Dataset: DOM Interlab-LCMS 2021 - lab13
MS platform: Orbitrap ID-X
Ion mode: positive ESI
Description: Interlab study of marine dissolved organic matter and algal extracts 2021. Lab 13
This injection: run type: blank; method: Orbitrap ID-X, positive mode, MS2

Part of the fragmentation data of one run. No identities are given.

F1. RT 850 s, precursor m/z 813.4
95.2 35 / 97.2 17 / 109.2 24 / 123.2 20 / 173.5 92 / 191.2 19 / 239.5 85 / 240.5 17 / 313.6 999 / 313.6 15 / 314.6 302 / 331.6 21 / 465.7 38 / 466.7 17 / 539.8 139 / 540.8 70 / 552.1 378 / 553.1 297

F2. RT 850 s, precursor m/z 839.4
93.4 59 / 95.2 78 / 173.5 156 / 173.6 61 / 239.5 86 / 265.5 81 / 271.3 71 / 313.6 779 / 314.6 301 / 329.4 86 / 339.6 661 / 340.6 279 / 539.8 97 / 540.8 86 / 565.9 75 / 578.1 428 / 579.1 486 / 583.8 999

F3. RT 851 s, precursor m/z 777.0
114.2 258 / 173.5 752 / 173.5 733 / 223.3 354 / 225.3 293 / 285.3 518 / 299.4 632 / 300.4 352 / 301.4 362 / 355.4 898 / 356.4 834 / 357.4 999 / 359.4 504 / 360.4 411 / 361.4 273 / 371.5 352 / 372.5 356 / 373.5 527

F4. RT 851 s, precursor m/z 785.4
109.5 63 / 115.9 70 / 121.9 68 / 127.3 74 / 146.8 153 / 146.9 117 / 173.5 117 / 173.5 506 / 189.4 100 / 205.0 95 / 211.7 87 / 216.8 101 / 258.8 122 / 309.6 999 / 310.6 215 / 423.4 109 / 472.4 150 / 547.7 112

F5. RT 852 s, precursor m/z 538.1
173.5 49 / 281.6 332 / 282.6 999 / 283.6 244 / 299.6 314 / 300.6 75 / 538.1 313

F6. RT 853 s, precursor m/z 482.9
71.2 12 / 89.1 640 / 90.2 22 / 130.2 51 / 133.2 507 / 134.2 31 / 151.2 11 / 173.5 64 / 177.3 180 / 178.3 22 / 195.3 51 / 221.4 16 / 239.4 54 / 283.5 999 / 284.5 137 / 465.8 54 / 466.8 27 / 482.9 65

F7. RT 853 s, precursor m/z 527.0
87.1 36 / 89.1 718 / 90.2 26 / 130.2 28 / 133.2 693 / 134.2 41 / 173.5 15 / 173.5 51 / 177.3 183 / 183.4 16 / 221.4 32 / 239.4 43 / 283.5 38 / 327.5 999 / 328.5 194 / 509.9 71 / 510.9 42 / 527.0 144

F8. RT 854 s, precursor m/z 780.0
114.2 465 / 173.5 765 / 223.3 493 / 285.3 518 / 299.4 841 / 300.4 564 / 301.4 568 / 355.4 844 / 356.4 801 / 357.4 999 / 358.4 383 / 359.4 401 / 360.4 394 / 361.4 512 / 371.5 377 / 372.5 386 / 373.5 565 / 432.5 349

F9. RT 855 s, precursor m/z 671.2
84.9 51 / 87.1 48 / 89.1 63 / 133.2 59 / 173.5 578 / 225.6 49 / 262.1 52 / 283.5 999 / 284.5 172 / 309.4 57 / 330.2 50 / 611.6 46 / 654.1 84

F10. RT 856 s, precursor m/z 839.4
93.4 45 / 93.4 62 / 173.5 44 / 173.5 105 / 239.5 57 / 265.5 55 / 313.6 586 / 314.6 207 / 329.4 92 / 339.6 480 / 340.6 173 / 465.7 47 / 539.8 113 / 540.8 56 / 578.1 344 / 579.1 384 / 583.8 45 / 583.8 999

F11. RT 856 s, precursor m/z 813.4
95.2 38 / 109.2 39 / 123.2 21 / 173.5 63 / 173.5 16 / 191.2 32 / 239.5 95 / 240.5 16 / 298.6 17 / 313.6 999 / 314.6 302 / 331.6 16 / 465.7 61 / 466.7 25 / 539.8 152 / 540.8 67 / 552.1 390 / 553.1 323

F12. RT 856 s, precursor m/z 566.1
173.5 24 / 173.5 114 / 281.6 339 / 282.6 999 / 283.6 194 / 299.6 360 / 300.6 62 / 309.6 17 / 309.6 355 / 310.6 19 / 310.6 936 / 311.6 234 / 327.6 32 / 327.7 322 / 328.7 93 / 549.1 16 / 566.1 24 / 566.1 871

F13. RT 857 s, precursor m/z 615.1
87.1 59 / 89.1 999 / 130.2 54 / 133.2 953 / 134.2 67 / 146.9 41 / 173.5 63 / 177.3 272 / 178.3 42 / 221.4 65 / 327.5 51 / 371.6 54 / 415.7 959 / 416.7 154 / 598.0 83 / 599.1 45 / 615.0 48 / 615.1 476

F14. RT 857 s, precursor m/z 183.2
60.0 207 / 69.8 36 / 73.0 66 / 82.4 37 / 88.1 35 / 101.1 46 / 114.1 305 / 119.1 510 / 132.1 80 / 142.1 999 / 155.1 312 / 160.9 36 / 171.6 34 / 173.5 144 / 173.5 221 / 183.2 80 / 183.2 79 / 183.4 62

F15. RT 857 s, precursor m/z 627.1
76.2 40 / 85.5 45 / 89.1 92 / 102.5 41 / 108.9 42 / 133.2 77 / 155.6 50 / 173.5 52 / 173.5 72 / 173.5 188 / 183.8 41 / 283.5 999 / 284.5 184 / 284.6 42 / 389.2 41 / 417.4 45 / 610.1 86 / 627.1 76

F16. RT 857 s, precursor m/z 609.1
89.1 58 / 109.3 29 / 133.2 62 / 161.4 26 / 173.5 217 / 173.5 43 / 177.3 29 / 280.5 29 / 297.6 53 / 309.6 999 / 309.6 38 / 310.6 222 / 310.6 81 / 327.7 28 / 435.6 26 / 564.1 156 / 592.0 85 / 609.1 65

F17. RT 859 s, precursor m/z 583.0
89.1 70 / 133.2 50 / 173.5 164 / 173.5 171 / 244.6 41 / 280.5 59 / 281.5 47 / 281.6 95 / 282.6 368 / 283.5 999 / 284.5 210 / 299.6 156 / 300.6 46 / 425.4 42 / 538.1 276 / 539.1 94 / 566.0 78 / 583.0 47

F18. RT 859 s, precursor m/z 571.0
89.1 810 / 90.2 40 / 130.2 90 / 133.2 740 / 134.2 73 / 173.5 199 / 173.5 64 / 177.3 207 / 221.4 58 / 242.6 23 / 283.5 35 / 327.5 62 / 353.6 21 / 371.6 999 / 372.6 232 / 554.0 62 / 571.0 32 / 571.0 233

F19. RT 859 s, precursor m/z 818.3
173.5 61 / 173.5 240 / 231.2 31 / 313.6 32 / 342.4 35 / 347.5 35 / 353.6 205 / 354.6 50 / 373.3 33 / 384.2 38 / 458.1 33 / 579.9 162 / 580.9 62 / 592.1 999 / 593.1 872 / 630.3 40 / 682.8 39 / 818.3 477

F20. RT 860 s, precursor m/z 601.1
87.1 51 / 89.1 999 / 90.2 46 / 133.2 779 / 135.2 59 / 173.5 154 / 173.5 73 / 174.2 43 / 177.3 251 / 221.4 51 / 371.6 47 / 415.7 735 / 416.7 195 / 519.8 72 / 560.1 466 / 561.1 307 / 584.0 92 / 601.1 369

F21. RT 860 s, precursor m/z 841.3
95.2 46 / 173.5 78 / 313.6 134 / 314.6 94 / 339.6 145 / 340.6 129 / 346.0 44 / 417.4 52 / 530.2 44 / 578.1 54 / 579.1 48 / 580.1 124 / 583.8 192 / 584.8 277 / 585.8 100 / 770.5 49 / 841.3 999 / 841.4 69

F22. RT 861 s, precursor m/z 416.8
107.2 137 / 133.2 157 / 147.2 187 / 163.3 72 / 173.3 34 / 173.5 46 / 198.4 43 / 210.4 999 / 211.4 119 / 219.4 195 / 269.5 53 / 287.5 784 / 288.5 117 / 304.5 783 / 305.5 144 / 360.6 359 / 361.7 74 / 416.8 124

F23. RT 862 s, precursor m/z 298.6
64.3 50 / 65.5 57 / 81.0 65 / 82.8 60 / 91.4 50 / 92.1 44 / 120.5 42 / 133.1 48 / 150.1 45 / 161.3 44 / 173.5 539 / 242.5 999 / 243.5 65 / 256.5 113 / 258.5 140 / 283.6 93 / 298.6 607 / 298.6 263

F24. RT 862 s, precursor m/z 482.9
89.1 999 / 90.2 155 / 101.2 70 / 130.2 89 / 133.2 596 / 134.2 136 / 173.5 220 / 173.5 73 / 177.3 223 / 178.3 97 / 195.3 69 / 239.4 60 / 283.5 921 / 284.5 813 / 285.5 143 / 327.5 74 / 466.8 75 / 467.8 90

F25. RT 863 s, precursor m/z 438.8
71.2 53 / 87.1 55 / 89.1 999 / 90.2 110 / 133.2 585 / 134.2 222 / 151.2 58 / 173.5 56 / 173.5 153 / 175.2 145 / 177.3 130 / 195.3 91 / 239.4 991 / 240.4 684 / 241.4 59 / 283.5 113 / 422.8 106 / 423.8 110

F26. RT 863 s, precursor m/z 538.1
173.5 28 / 173.5 14 / 281.6 339 / 282.6 999 / 283.5 31 / 283.6 236 / 299.6 375 / 300.6 86 / 538.1 366

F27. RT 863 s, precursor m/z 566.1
89.2 17 / 173.5 46 / 281.6 323 / 282.6 993 / 283.6 225 / 299.6 311 / 300.6 64 / 309.6 330 / 310.6 999 / 311.6 236 / 327.6 46 / 327.7 284 / 328.7 80 / 548.1 24 / 549.1 19 / 565.9 25 / 566.1 19 / 566.1 619

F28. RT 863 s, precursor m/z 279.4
65.4 119 / 74.2 122 / 82.3 120 / 88.2 117 / 90.0 117 / 104.2 123 / 159.3 127 / 173.5 626 / 219.3 479 / 220.3 999 / 276.3 122

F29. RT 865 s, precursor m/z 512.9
89.1 775 / 101.2 26 / 130.2 28 / 133.2 614 / 134.2 43 / 173.5 89 / 173.6 26 / 177.3 201 / 195.3 31 / 221.4 34 / 239.4 23 / 283.5 76 / 284.5 24 / 327.5 999 / 328.5 204 / 495.9 72 / 496.9 38 / 512.9 158

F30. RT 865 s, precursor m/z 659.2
81.2 50 / 87.1 104 / 89.1 939 / 99.8 60 / 130.2 63 / 131.2 53 / 133.2 999 / 173.5 490 / 177.3 279 / 218.5 52 / 221.4 60 / 459.7 708 / 460.7 140 / 472.3 47 / 565.3 51 / 608.6 48 / 642.1 51 / 659.2 404
